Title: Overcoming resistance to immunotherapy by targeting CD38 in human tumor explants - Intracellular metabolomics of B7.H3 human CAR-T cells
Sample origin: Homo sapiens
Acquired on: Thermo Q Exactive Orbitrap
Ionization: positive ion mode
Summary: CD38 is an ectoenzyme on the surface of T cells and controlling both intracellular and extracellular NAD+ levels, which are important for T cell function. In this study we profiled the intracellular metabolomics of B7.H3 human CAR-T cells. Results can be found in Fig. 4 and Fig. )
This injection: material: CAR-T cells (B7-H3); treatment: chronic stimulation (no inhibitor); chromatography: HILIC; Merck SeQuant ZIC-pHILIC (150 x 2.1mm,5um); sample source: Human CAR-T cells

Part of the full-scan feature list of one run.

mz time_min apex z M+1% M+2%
165.087 17.17 1.7e7 - - -
128.948 17.25 3.5e6 - - -
130.958 17.32 5.0e6 - - -
128.949 17.40 6.1e6 - - -
130.958 17.42 5.5e6 - - -
552.812 17.46 4.8e7 1 7 -
530.830 17.46 2.0e7 - - -
314.903 17.46 1.5e7 - - -
420.867 17.46 9.9e6 - - -
275.914 17.46 6.8e6 - - -
341.886 17.46 6.6e6 - - -
698.766 17.46 5.7e6 - - -
928.759 17.46 4.1e6 1 16 -
833.786 17.46 2.7e6 - - -
802.785 17.46 2.5e6 - - -
252.928 17.48 1.5e7 1 4 -
780.803 17.48 3.4e6 - - -
380.900 17.50 6.8e6 - - -
212.936 17.50 5.1e6 - - -
168.946 17.53 9.7e7 1 1 -
318.900 17.53 3.3e7 - - -
296.918 17.53 1.2e7 - - -
105.042 17.53 2.6e6 - - -
128.954 17.55 8.5e8 1 1 -
402.883 17.55 3.3e7 - - -
447.850 17.55 4.4e6 - - -
242.284 17.55 3.3e6 1 19 -
720.776 17.57 9.4e6 - - -
800.813 17.57 7.5e6 - - -
354.896 17.57 5.4e6 - - -
487.843 17.57 2.7e6 - - -
448.851 17.57 2.6e6 - - -
813.776 17.57 2.5e6 - - -
128.949 17.59 5.4e6 - - -
665.821 17.59 2.8e6 - - -
486.865 17.61 1.9e7 - - -
632.848 17.61 1.1e7 1 10 -
738.812 17.61 9.6e6 - - -
128.959 17.61 7.4e6 - - -
968.778 17.61 3.3e6 - - -
769.812 17.61 2.7e6 - - -
718.803 17.61 2.4e6 - - -
866.758 17.61 2.4e6 - - -
274.910 17.63 2.7e8 - - -
234.918 17.63 2.7e8 1 3 -
340.882 17.63 1.8e8 - - -
380.875 17.63 1.2e8 1 4 2
446.847 17.63 9.2e7 - - -
486.839 17.63 5.1e7 - - -
424.865 17.63 3.6e7 1 5 -
508.848 17.63 2.2e7 1 7 -
570.848 17.63 2.0e7 1 8 -
592.803 17.63 1.9e7 1 7 8
592.830 17.63 1.8e7 1 8 4
614.811 17.63 1.7e7 1 10 5
676.811 17.63 1.6e7 1 9 -
658.775 17.63 1.6e7 1 8 -
698.793 17.63 1.5e7 - - -
782.776 17.63 9.7e6 - - -
526.884 17.63 8.2e6 - - -
804.759 17.63 8.1e6 - - -
906.777 17.63 8.0e6 - - -
764.739 17.63 7.2e6 - - -
130.958 17.63 5.7e6 - - -
844.776 17.63 5.7e6 1 11 -
826.740 17.63 5.0e6 - - -
398.885 17.63 4.7e6 - - -
742.758 17.63 4.7e6 - - -
342.886 17.63 3.5e6 - - -
707.812 17.63 3.4e6 - - -
749.803 17.63 3.0e6 - - -
864.786 17.63 2.8e6 - - -
875.776 17.63 2.3e6 - - -
208.939 17.65 1.9e7 - - -
636.793 17.65 1.7e7 1 9 -
358.893 17.65 1.4e7 - - -
760.794 17.67 7.5e6 - - -
791.794 17.67 3.3e6 - - -
464.859 17.69 2.7e6 - - -
696.821 17.69 2.5e6 - - -
128.949 17.71 6.1e6 - - -
128.949 17.71 5.0e6 - - -
811.804 17.71 2.8e6 - - -
654.830 17.73 1.5e7 - - -
464.883 17.73 1.2e7 - - -
716.830 17.73 9.9e6 1 12 7
548.866 17.73 9.4e6 - - -
822.795 17.73 9.0e6 - - -
884.795 17.73 5.6e6 1 17 -
694.848 17.73 3.3e6 - - -
778.831 17.73 2.5e6 - - -
727.822 17.73 2.4e6 - - -
236.922 17.74 3.7e6 - - -
610.866 17.80 2.8e6 - - -
276.914 17.82 4.7e6 - - -
144.928 17.90 6.3e6 - - -
128.959 17.92 5.6e6 - - -
130.958 17.92 4.6e6 - - -
128.961 17.97 2.6e6 - - -
128.950 17.99 3.6e6 - - -
396.849 17.99 2.7e6 - - -
250.892 18.07 6.1e6 - - -
290.884 18.07 5.4e6 - - -
356.856 18.07 3.3e6 - - -
144.928 18.09 1.6e7 - - -
118.086 18.18 2.5e6 - - -
124.087 18.32 4.6e6 - - -
186.222 18.36 9.0e6 1 13 -
130.159 18.42 2.6e6 - - -
83.061 18.76 2.5e6 1 5 -
118.086 19.14 4.2e6 - - -
165.087 19.24 2.8e6 - - -
128.954 19.26 8.1e6 - - -
212.095 19.77 1.5e7 1 7 5
124.087 19.81 2.6e6 - - -
171.113 19.87 2.8e6 - - -
